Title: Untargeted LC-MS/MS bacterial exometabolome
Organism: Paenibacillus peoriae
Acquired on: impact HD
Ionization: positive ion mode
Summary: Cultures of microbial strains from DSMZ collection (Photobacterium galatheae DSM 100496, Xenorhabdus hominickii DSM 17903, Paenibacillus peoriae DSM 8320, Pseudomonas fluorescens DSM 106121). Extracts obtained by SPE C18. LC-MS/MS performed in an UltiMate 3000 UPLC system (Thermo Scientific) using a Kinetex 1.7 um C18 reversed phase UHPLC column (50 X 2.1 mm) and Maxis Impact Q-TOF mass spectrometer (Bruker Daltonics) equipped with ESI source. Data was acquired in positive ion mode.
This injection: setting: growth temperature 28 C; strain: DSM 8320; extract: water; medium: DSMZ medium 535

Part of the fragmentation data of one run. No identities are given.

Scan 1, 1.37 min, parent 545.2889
70.013,82 / 86.049,83 / 119.041,181 / 195.049,110 / 199.081,88 / 202.093,79 / 213.062,110 / 215.114,922 / 216.117,106 / 230.090,999 / 231.094,129 / 244.108,82 / 316.171,196 / 331.147,193

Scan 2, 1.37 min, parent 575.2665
86.049,140 / 102.011,137 / 129.028,123 / 133.023,486 / 197.101,193 / 201.097,188 / 215.114,948 / 217.057,256 / 229.094,287 / 243.112,553 / 244.071,999 / 245.073,124 / 356.097,137 / 373.125,524

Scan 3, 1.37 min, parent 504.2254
129.027,206 / 132.064,204 / 133.023,999 / 187.079,809 / 197.101,313 / 199.044,273 / 199.081,216 / 216.073,204 / 227.080,296 / 229.096,203 / 243.111,553 / 244.071,763 / 244.109,238 / 344.168,260

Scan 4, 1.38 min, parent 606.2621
102.011,138 / 140.034,148 / 147.042,120 / 185.063,118 / 203.076,999 / 217.057,555 / 231.075,537 / 243.112,266 / 244.108,408 / 245.055,803 / 328.101,127 / 346.112,458 / 376.162,199 / 475.162,175

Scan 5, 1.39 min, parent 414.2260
70.013,165 / 86.049,92 / 130.012,195 / 142.087,46 / 143.082,212 / 147.041,629 / 148.044,39 / 227.078,131 / 244.107,999 / 245.110,130

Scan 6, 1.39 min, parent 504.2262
70.013,165 / 132.064,248 / 133.023,999 / 187.078,651 / 197.102,277 / 199.044,199 / 199.080,310 / 216.073,215 / 227.078,262 / 229.095,186 / 243.111,548 / 244.071,748 / 244.110,177 / 344.169,268

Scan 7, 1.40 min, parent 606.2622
102.012,123 / 140.034,165 / 197.101,130 / 203.076,999 / 217.057,732 / 231.074,575 / 243.113,328 / 244.108,402 / 245.055,870 / 328.101,155 / 346.111,539 / 347.115,122 / 376.162,164 / 475.162,213

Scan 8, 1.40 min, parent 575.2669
86.049,137 / 102.011,150 / 133.023,481 / 197.100,197 / 201.096,198 / 215.114,999 / 216.073,166 / 217.057,260 / 229.095,309 / 243.112,575 / 244.071,839 / 244.110,124 / 356.097,143 / 373.124,490

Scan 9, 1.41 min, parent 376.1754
70.013,452 / 83.996,198 / 86.048,375 / 102.012,157 / 110.029,161 / 116.030,375 / 120.041,272 / 129.064,202 / 136.039,957 / 197.101,221 / 233.105,999 / 234.109,162 / 279.116,241 / 312.177,141

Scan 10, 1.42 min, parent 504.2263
83.996,154 / 129.027,184 / 132.064,207 / 133.023,999 / 187.079,408 / 197.101,274 / 199.080,221 / 216.073,184 / 227.079,225 / 229.095,157 / 243.112,496 / 244.071,590 / 244.110,182 / 344.168,226

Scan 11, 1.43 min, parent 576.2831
86.049,149 / 133.023,563 / 197.101,246 / 201.096,216 / 215.114,999 / 216.072,178 / 217.057,327 / 225.100,145 / 229.095,291 / 243.112,644 / 244.071,959 / 244.110,171 / 356.096,148 / 373.124,515

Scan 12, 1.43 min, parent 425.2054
70.013,50 / 86.049,63 / 102.011,38 / 120.040,41 / 129.064,82 / 130.011,88 / 136.040,43 / 147.041,298 / 148.025,49 / 157.101,104 / 227.079,79 / 244.107,999 / 245.110,49 / 259.073,35

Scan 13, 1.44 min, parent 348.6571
86.049,606 / 110.029,999 / 129.064,392 / 136.039,353 / 147.078,268 / 156.043,431 / 157.063,350 / 173.098,469 / 197.102,486 / 244.108,362 / 253.072,323 / 262.120,357 / 322.100,268 / 340.113,465

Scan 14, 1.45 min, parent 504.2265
129.027,160 / 132.064,230 / 133.023,999 / 182.016,159 / 187.078,166 / 197.100,256 / 199.080,232 / 216.073,195 / 227.079,295 / 229.095,217 / 243.112,545 / 244.071,753 / 244.110,195 / 344.169,321

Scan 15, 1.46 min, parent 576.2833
133.023,361 / 197.101,220 / 201.097,203 / 215.114,999 / 216.073,144 / 217.057,306 / 225.100,126 / 227.079,123 / 229.094,298 / 243.112,571 / 244.071,749 / 244.110,172 / 342.189,133 / 373.124,350

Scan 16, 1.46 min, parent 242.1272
70.013,141 / 83.997,999 / 84.033,98 / 86.049,864 / 98.930,177 / 110.030,183 / 113.067,94 / 116.945,127 / 134.060,83 / 141.066,133 / 169.101,137 / 197.101,899 / 198.104,110 / 225.097,142

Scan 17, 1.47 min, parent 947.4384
217.093,97 / 244.107,258 / 369.164,119 / 387.177,124 / 603.297,422 / 604.299,155 / 615.280,126 / 630.270,122 / 695.305,103 / 713.312,350 / 714.313,97 / 731.323,654 / 732.330,231 / 947.439,999

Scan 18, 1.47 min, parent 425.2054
70.013,51 / 83.996,39 / 86.049,59 / 102.010,49 / 120.040,52 / 129.064,104 / 130.012,112 / 136.041,46 / 147.041,294 / 148.025,68 / 157.100,126 / 227.078,72 / 244.107,999 / 245.111,52

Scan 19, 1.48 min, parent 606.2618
102.011,128 / 140.034,138 / 185.063,163 / 203.076,999 / 217.057,628 / 227.041,130 / 231.074,616 / 243.112,284 / 244.108,302 / 245.055,848 / 328.099,114 / 346.112,570 / 376.159,158 / 475.161,211

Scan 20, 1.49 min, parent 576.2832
86.049,123 / 102.011,128 / 133.023,334 / 197.101,178 / 201.097,230 / 215.114,999 / 217.057,297 / 225.100,121 / 227.079,151 / 229.095,311 / 243.112,570 / 244.071,623 / 244.109,225 / 373.124,346

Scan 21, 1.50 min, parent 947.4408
217.093,95 / 244.107,208 / 369.165,121 / 387.179,117 / 603.296,396 / 604.299,124 / 615.282,126 / 630.272,104 / 695.299,139 / 713.313,300 / 714.315,81 / 731.325,659 / 732.329,217 / 947.438,999

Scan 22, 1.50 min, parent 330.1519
83.996,235 / 84.033,271 / 86.048,431 / 104.989,281 / 106.006,100 / 110.029,606 / 111.033,78 / 113.030,53 / 129.064,233 / 149.025,999 / 178.105,153 / 197.101,337 / 199.116,53 / 223.133,182

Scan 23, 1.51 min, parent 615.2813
70.014,52 / 129.064,161 / 150.024,101 / 181.068,56 / 209.066,78 / 222.099,59 / 240.112,151 / 244.108,52 / 247.089,999 / 248.092,114 / 249.089,48 / 351.154,116 / 369.165,190 / 615.282,274

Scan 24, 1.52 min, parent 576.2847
86.049,126 / 133.023,195 / 197.100,197 / 201.096,226 / 215.114,999 / 217.057,300 / 227.079,216 / 229.095,342 / 235.069,123 / 243.112,600 / 244.071,411 / 244.109,208 / 342.189,121 / 373.124,191

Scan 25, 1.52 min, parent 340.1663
70.014,318 / 83.996,204 / 86.049,203 / 110.029,999 / 130.011,380 / 147.040,372 / 155.059,618 / 227.079,234 / 244.108,352 / 249.076,321 / 266.105,907 / 288.092,300 / 305.119,551 / 323.132,751

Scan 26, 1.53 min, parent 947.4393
244.108,151 / 332.130,145 / 369.165,131 / 387.178,123 / 543.242,97 / 603.297,352 / 604.302,102 / 615.281,194 / 695.305,92 / 713.314,228 / 714.315,88 / 731.326,666 / 732.327,210 / 947.439,999

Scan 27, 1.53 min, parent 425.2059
83.996,81 / 86.049,71 / 102.011,112 / 120.040,91 / 129.064,163 / 130.011,112 / 136.040,66 / 147.042,332 / 148.026,111 / 157.101,103 / 227.078,75 / 241.059,60 / 244.107,999 / 259.074,61

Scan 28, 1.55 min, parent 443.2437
70.014,191 / 86.049,191 / 129.064,79 / 147.041,215 / 169.102,346 / 173.097,103 / 185.136,159 / 197.101,225 / 227.079,162 / 230.090,83 / 231.074,999 / 232.077,93 / 244.108,254 / 329.169,94

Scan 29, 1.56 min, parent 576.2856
86.048,104 / 197.101,139 / 199.081,143 / 201.096,202 / 215.114,999 / 216.117,117 / 217.057,346 / 227.078,231 / 229.095,311 / 235.069,115 / 243.113,575 / 244.070,127 / 244.110,224 / 342.188,108

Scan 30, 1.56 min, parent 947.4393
244.107,107 / 332.131,157 / 369.167,130 / 387.176,143 / 603.299,331 / 604.303,115 / 615.281,254 / 630.272,93 / 695.303,112 / 713.312,260 / 714.313,87 / 731.324,623 / 732.325,181 / 947.440,999

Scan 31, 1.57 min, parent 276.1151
83.997,105 / 84.033,52 / 91.008,30 / 98.930,61 / 116.945,45 / 120.041,999 / 121.044,66 / 144.046,60 / 146.024,167 / 170.029,30 / 186.063,115 / 188.042,265 / 231.090,160 / 259.087,32

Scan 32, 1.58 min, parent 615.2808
129.064,116 / 150.024,95 / 181.068,46 / 209.066,76 / 222.099,62 / 240.112,169 / 247.089,999 / 248.092,128 / 249.088,46 / 351.154,129 / 369.166,180 / 370.168,50 / 466.224,44 / 615.282,297

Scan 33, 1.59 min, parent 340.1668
70.013,279 / 110.029,999 / 130.011,280 / 147.041,286 / 155.058,603 / 186.059,135 / 227.079,200 / 244.107,337 / 249.077,292 / 266.104,798 / 288.092,310 / 305.120,427 / 323.131,839 / 324.134,132

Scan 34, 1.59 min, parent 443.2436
70.013,190 / 86.049,189 / 147.041,135 / 169.102,292 / 173.098,86 / 185.135,155 / 197.100,143 / 227.079,104 / 230.091,64 / 231.074,999 / 232.077,112 / 244.107,198 / 245.093,76 / 329.167,76

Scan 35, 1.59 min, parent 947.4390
247.089,125 / 332.132,157 / 369.166,146 / 387.179,114 / 603.297,390 / 604.300,98 / 615.280,304 / 616.283,121 / 695.299,113 / 713.313,330 / 714.315,97 / 731.324,590 / 732.327,199 / 947.439,999

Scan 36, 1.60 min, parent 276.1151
83.996,154 / 84.032,73 / 98.930,69 / 103.009,43 / 110.029,44 / 116.945,51 / 120.040,999 / 121.045,57 / 129.064,39 / 146.026,108 / 159.060,33 / 186.062,105 / 188.041,134 / 231.089,131

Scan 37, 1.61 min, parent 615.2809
129.064,127 / 150.024,89 / 181.067,54 / 209.066,75 / 222.099,62 / 240.112,153 / 247.090,999 / 248.092,130 / 249.086,45 / 286.122,47 / 351.153,111 / 369.165,176 / 466.222,41 / 615.281,246

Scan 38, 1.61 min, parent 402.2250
72.029,194 / 86.049,395 / 87.007,38 / 129.064,544 / 133.023,999 / 134.026,62 / 143.082,155 / 156.104,127 / 157.063,179 / 171.082,547 / 172.084,44 / 215.078,89 / 232.106,158 / 289.133,44

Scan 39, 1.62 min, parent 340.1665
70.013,303 / 86.048,120 / 110.029,999 / 130.011,300 / 147.041,325 / 155.059,526 / 227.078,251 / 244.107,343 / 249.076,274 / 266.105,747 / 288.091,256 / 305.119,436 / 323.132,762 / 324.136,122

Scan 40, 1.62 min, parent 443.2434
70.013,174 / 86.049,155 / 130.012,59 / 147.041,120 / 169.102,226 / 173.097,99 / 185.135,149 / 197.101,101 / 227.080,84 / 231.074,999 / 232.077,120 / 244.107,225 / 245.092,60 / 329.167,57

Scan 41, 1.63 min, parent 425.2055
83.997,200 / 86.049,277 / 102.011,278 / 120.041,226 / 129.064,485 / 130.012,309 / 136.039,999 / 147.042,265 / 148.025,365 / 230.126,180 / 241.060,246 / 244.108,812 / 249.138,370 / 259.072,249

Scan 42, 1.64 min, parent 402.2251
72.030,230 / 84.033,45 / 86.049,438 / 87.008,71 / 129.064,517 / 130.067,44 / 133.023,999 / 143.082,189 / 156.105,93 / 157.064,194 / 171.082,437 / 215.078,73 / 232.105,135 / 289.134,60

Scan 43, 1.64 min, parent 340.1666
70.013,251 / 86.049,122 / 110.029,999 / 130.011,220 / 147.041,345 / 155.059,577 / 227.079,231 / 244.107,299 / 249.077,274 / 266.105,792 / 267.106,120 / 288.092,291 / 305.119,416 / 323.132,751

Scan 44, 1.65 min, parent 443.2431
70.013,195 / 86.049,165 / 130.012,84 / 147.041,152 / 169.102,142 / 173.098,91 / 185.136,149 / 197.101,97 / 227.079,87 / 231.074,999 / 232.077,123 / 244.107,308 / 245.095,64 / 329.168,51

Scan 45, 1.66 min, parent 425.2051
83.996,94 / 86.049,177 / 102.011,139 / 120.041,126 / 129.064,192 / 130.011,136 / 136.038,999 / 147.041,114 / 148.026,224 / 241.060,88 / 244.107,233 / 245.093,85 / 249.139,338 / 261.125,144

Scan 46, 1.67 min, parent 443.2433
70.013,231 / 86.049,197 / 130.011,78 / 147.041,209 / 169.102,142 / 173.098,122 / 185.136,154 / 197.101,80 / 227.078,69 / 231.074,999 / 232.078,118 / 244.107,344 / 245.093,69 / 329.169,39

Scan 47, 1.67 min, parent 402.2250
72.029,188 / 84.032,57 / 86.049,464 / 87.054,64 / 110.029,74 / 129.064,530 / 133.023,999 / 143.082,237 / 156.105,186 / 157.064,186 / 171.082,504 / 172.084,51 / 215.076,96 / 232.106,108

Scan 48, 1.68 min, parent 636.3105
110.029,593 / 181.079,66 / 209.077,144 / 355.161,242 / 391.199,559 / 392.201,134 / 419.195,831 / 420.198,174 / 462.240,116 / 463.246,50 / 490.237,280 / 491.240,62 / 508.248,49 / 636.311,999

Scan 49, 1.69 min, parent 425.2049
83.997,76 / 86.049,165 / 102.011,88 / 120.040,99 / 129.064,135 / 130.011,99 / 136.039,999 / 137.042,98 / 148.026,244 / 244.108,157 / 245.092,95 / 249.138,407 / 261.124,184 / 277.136,88

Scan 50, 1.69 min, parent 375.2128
72.029,260 / 83.996,231 / 86.049,980 / 110.028,197 / 116.030,246 / 129.064,999 / 130.012,200 / 134.007,240 / 136.038,771 / 143.082,371 / 157.063,315 / 171.081,624 / 197.101,554 / 233.105,190

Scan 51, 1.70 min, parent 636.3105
110.029,584 / 111.032,52 / 181.079,63 / 209.077,163 / 355.160,270 / 356.163,51 / 391.199,550 / 392.201,128 / 419.196,789 / 420.199,206 / 462.240,131 / 490.237,269 / 491.240,81 / 636.311,999

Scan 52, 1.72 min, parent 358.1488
70.013,192 / 83.997,326 / 84.033,275 / 86.049,999 / 104.990,274 / 110.029,403 / 116.030,182 / 129.027,159 / 129.065,305 / 134.007,373 / 163.043,369 / 187.079,142 / 197.101,860 / 199.153,170

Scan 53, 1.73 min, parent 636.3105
110.029,598 / 111.032,42 / 181.078,52 / 209.077,169 / 355.161,237 / 356.163,43 / 391.198,549 / 392.202,109 / 419.195,763 / 420.198,187 / 462.239,122 / 490.236,274 / 491.239,77 / 636.311,999

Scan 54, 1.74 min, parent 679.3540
110.029,514 / 147.041,165 / 155.058,278 / 244.107,706 / 245.056,158 / 249.077,163 / 266.105,709 / 323.131,388 / 332.130,270 / 333.134,219 / 408.226,467 / 436.223,938 / 437.226,179 / 679.354,999

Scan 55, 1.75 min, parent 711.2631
167.050,156 / 227.078,224 / 296.107,483 / 321.141,271 / 326.156,126 / 344.169,583 / 349.138,193 / 413.194,999 / 414.201,148 / 478.187,247 / 595.273,260 / 596.277,115 / 613.283,239 / 711.266,136

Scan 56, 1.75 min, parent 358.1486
70.013,213 / 83.996,381 / 84.033,211 / 86.049,999 / 110.029,416 / 129.027,150 / 129.063,505 / 134.008,228 / 163.043,223 / 176.088,148 / 187.078,146 / 197.102,755 / 199.153,132 / 226.095,135

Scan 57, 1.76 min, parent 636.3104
110.029,632 / 181.078,73 / 209.077,172 / 218.088,54 / 355.160,237 / 356.163,43 / 391.199,545 / 392.201,127 / 419.196,756 / 420.198,186 / 462.241,107 / 490.236,250 / 491.240,87 / 636.311,999

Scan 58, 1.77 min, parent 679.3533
110.029,644 / 147.041,193 / 155.058,276 / 244.107,813 / 266.105,594 / 322.100,193 / 323.131,389 / 331.146,222 / 355.160,204 / 408.226,455 / 436.223,956 / 437.224,189 / 463.226,267 / 679.356,999

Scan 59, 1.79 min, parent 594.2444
102.011,171 / 138.018,999 / 155.047,311 / 173.097,416 / 201.097,161 / 202.027,385 / 219.055,752 / 244.106,170 / 277.067,152 / 284.106,157 / 316.135,256 / 348.110,228 / 463.142,206 / 594.251,166

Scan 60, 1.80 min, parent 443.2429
70.013,214 / 86.049,177 / 130.012,116 / 147.041,312 / 169.102,62 / 173.098,211 / 185.136,178 / 197.101,45 / 227.080,76 / 231.074,999 / 232.078,108 / 244.107,552 / 245.106,67

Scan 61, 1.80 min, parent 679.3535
110.029,640 / 147.042,180 / 155.059,221 / 244.107,999 / 266.105,559 / 322.100,260 / 323.132,376 / 331.148,205 / 355.160,230 / 408.227,411 / 436.223,862 / 437.226,208 / 463.223,214 / 679.355,903

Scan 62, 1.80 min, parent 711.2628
167.051,222 / 227.079,335 / 244.109,105 / 296.107,496 / 321.140,260 / 344.169,613 / 345.171,123 / 349.138,159 / 413.195,999 / 414.197,245 / 478.189,235 / 595.274,187 / 613.283,264 / 711.267,174

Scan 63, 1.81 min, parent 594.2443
138.018,999 / 148.025,145 / 155.048,301 / 173.098,214 / 201.097,180 / 202.027,384 / 219.055,753 / 244.108,195 / 245.055,154 / 277.066,154 / 316.135,166 / 348.111,201 / 399.143,176 / 463.142,216

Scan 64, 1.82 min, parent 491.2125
86.049,189 / 129.064,136 / 148.026,125 / 171.046,192 / 182.015,680 / 197.100,150 / 215.114,306 / 229.131,999 / 230.134,135 / 243.113,141 / 247.107,158 / 263.050,118 / 379.186,123 / 462.228,158

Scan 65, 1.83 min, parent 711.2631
167.049,249 / 199.080,141 / 227.080,285 / 296.108,542 / 321.141,339 / 344.168,677 / 349.137,200 / 413.194,999 / 414.198,235 / 478.188,192 / 595.269,288 / 613.282,327 / 614.287,124 / 711.260,141

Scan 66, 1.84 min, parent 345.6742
84.033,548 / 86.049,866 / 87.991,263 / 110.029,552 / 129.064,999 / 134.007,415 / 147.078,274 / 155.084,215 / 173.098,769 / 183.121,202 / 197.138,355 / 199.117,280 / 201.097,313 / 262.121,529

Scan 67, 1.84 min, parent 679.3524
110.029,509 / 244.107,999 / 266.105,377 / 304.089,271 / 322.100,448 / 323.130,279 / 331.147,305 / 355.160,246 / 408.225,301 / 417.180,259 / 435.194,317 / 436.223,769 / 463.223,299 / 679.354,588

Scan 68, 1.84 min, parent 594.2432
102.011,139 / 138.018,999 / 155.047,209 / 173.097,233 / 201.096,170 / 202.027,400 / 219.055,609 / 244.107,166 / 245.054,130 / 277.066,149 / 284.107,160 / 348.109,205 / 463.144,233 / 594.248,134

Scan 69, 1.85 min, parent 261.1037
70.013,174 / 84.033,254 / 86.048,194 / 98.931,619 / 107.006,999 / 110.029,198 / 113.030,160 / 116.945,345 / 134.960,294 / 136.038,751 / 147.009,123 / 152.972,117 / 154.040,427 / 155.047,268

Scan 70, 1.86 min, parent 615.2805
70.013,47 / 129.064,139 / 150.024,99 / 181.067,52 / 209.066,81 / 222.099,59 / 240.111,158 / 247.089,999 / 248.092,126 / 249.087,52 / 286.122,48 / 351.154,115 / 369.165,198 / 615.281,263

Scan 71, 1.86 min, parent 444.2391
70.013,256 / 86.049,234 / 102.011,85 / 130.011,247 / 147.041,598 / 169.102,104 / 173.098,364 / 185.135,141 / 197.102,77 / 227.079,144 / 231.074,887 / 232.077,90 / 244.107,999 / 245.102,159

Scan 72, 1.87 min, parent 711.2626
167.050,225 / 199.081,122 / 227.079,251 / 296.107,505 / 321.141,265 / 326.159,126 / 344.169,610 / 349.138,158 / 413.194,999 / 414.199,195 / 478.189,277 / 595.270,240 / 613.284,285 / 711.266,148

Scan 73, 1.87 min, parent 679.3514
110.029,446 / 235.060,263 / 244.107,999 / 266.104,346 / 304.088,385 / 322.100,569 / 331.147,321 / 407.196,282 / 408.226,300 / 417.180,383 / 435.191,417 / 436.222,613 / 463.223,273 / 679.353,589

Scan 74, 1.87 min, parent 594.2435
127.048,141 / 132.064,117 / 138.018,999 / 148.026,122 / 155.049,245 / 173.099,197 / 201.096,157 / 202.026,398 / 219.055,549 / 244.108,121 / 348.110,126 / 392.102,131 / 399.143,136 / 463.144,243

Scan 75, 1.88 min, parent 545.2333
86.049,365 / 125.032,665 / 130.012,330 / 147.042,398 / 159.058,842 / 215.114,734 / 230.054,642 / 230.089,347 / 244.107,297 / 256.124,999 / 262.083,351 / 284.123,536 / 399.157,497 / 545.236,334

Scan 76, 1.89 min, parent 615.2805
70.013,48 / 129.064,129 / 150.024,99 / 181.067,50 / 209.066,78 / 222.099,64 / 240.112,154 / 247.090,999 / 248.093,126 / 249.087,48 / 286.122,47 / 351.154,116 / 369.166,188 / 615.281,264

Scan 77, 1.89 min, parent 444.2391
70.013,222 / 86.049,199 / 102.011,53 / 130.012,226 / 147.041,558 / 169.102,87 / 173.097,316 / 185.135,121 / 197.100,56 / 227.079,133 / 231.074,769 / 232.079,75 / 244.107,999 / 245.098,135

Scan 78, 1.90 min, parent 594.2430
138.019,999 / 155.048,265 / 173.097,204 / 201.096,190 / 202.027,389 / 219.055,646 / 244.109,137 / 245.055,156 / 277.067,141 / 348.110,190 / 399.141,148 / 463.143,198 / 530.240,160 / 594.251,156

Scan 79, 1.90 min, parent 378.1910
70.013,39 / 72.029,47 / 86.049,46 / 110.028,32 / 116.030,243 / 129.064,43 / 136.039,999 / 137.043,105 / 235.121,190

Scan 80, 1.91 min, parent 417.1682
70.013,322 / 86.048,283 / 125.032,328 / 129.063,157 / 143.083,167 / 144.044,209 / 147.041,327 / 159.059,999 / 170.027,151 / 173.099,152 / 244.107,532 / 256.123,408 / 303.081,623 / 320.108,175

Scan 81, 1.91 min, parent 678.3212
110.029,319 / 147.041,201 / 235.061,281 / 244.108,999 / 266.105,248 / 304.088,517 / 322.100,684 / 331.146,275 / 332.131,276 / 407.195,266 / 417.180,435 / 435.192,573 / 436.220,313 / 678.322,504

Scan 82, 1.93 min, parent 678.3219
110.029,225 / 147.042,192 / 235.061,312 / 244.107,999 / 304.088,528 / 322.100,743 / 331.148,267 / 332.131,326 / 389.182,199 / 407.195,366 / 417.180,561 / 435.192,571 / 436.221,314 / 678.322,568

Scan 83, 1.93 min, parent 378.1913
70.013,39 / 72.030,35 / 86.049,43 / 110.030,39 / 116.030,212 / 119.008,33 / 129.064,33 / 136.039,999 / 137.043,82 / 235.121,206

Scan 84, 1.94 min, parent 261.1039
70.013,185 / 84.033,126 / 86.048,139 / 98.015,155 / 98.931,354 / 107.006,999 / 110.029,125 / 113.029,166 / 116.945,226 / 119.009,134 / 134.960,137 / 136.038,895 / 154.040,470 / 155.048,270

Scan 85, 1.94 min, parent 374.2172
83.996,154 / 84.032,80 / 86.049,999 / 87.052,79 / 116.029,71 / 120.041,95 / 129.064,341 / 130.012,115 / 136.039,436 / 148.026,216 / 197.102,154 / 199.153,354 / 235.121,104 / 261.124,143

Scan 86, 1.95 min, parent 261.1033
70.013,199 / 86.048,109 / 91.007,102 / 98.016,182 / 98.931,217 / 107.006,999 / 110.029,95 / 113.029,180 / 116.945,130 / 134.959,111 / 136.039,913 / 154.040,456 / 155.047,260 / 261.104,112

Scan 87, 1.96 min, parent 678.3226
110.029,150 / 147.041,176 / 235.061,385 / 244.107,999 / 304.088,546 / 322.100,802 / 331.147,225 / 332.132,255 / 389.183,251 / 407.195,383 / 417.180,555 / 435.191,678 / 436.218,212 / 678.324,600

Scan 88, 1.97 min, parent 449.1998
86.048,239 / 104.009,686 / 116.029,682 / 130.048,669 / 141.030,317 / 157.064,362 / 167.050,126 / 173.099,122 / 175.077,891 / 185.063,999 / 186.068,138 / 203.076,573 / 247.089,381 / 316.118,139

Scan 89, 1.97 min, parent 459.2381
70.013,143 / 83.997,67 / 86.049,227 / 102.012,96 / 130.012,68 / 147.042,63 / 167.050,69 / 197.102,137 / 199.079,55 / 201.097,60 / 215.114,370 / 217.094,999 / 218.097,110 / 245.093,88

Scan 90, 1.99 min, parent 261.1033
70.013,152 / 91.008,121 / 98.015,135 / 98.931,169 / 107.006,798 / 110.029,94 / 113.029,162 / 116.945,87 / 119.009,152 / 134.960,81 / 136.038,999 / 154.040,459 / 155.047,334 / 261.104,113

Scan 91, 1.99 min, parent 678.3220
147.042,184 / 235.061,432 / 244.108,999 / 304.087,653 / 322.100,867 / 323.102,163 / 331.146,237 / 332.132,244 / 389.183,238 / 407.195,465 / 417.179,635 / 435.192,792 / 436.197,177 / 678.324,668
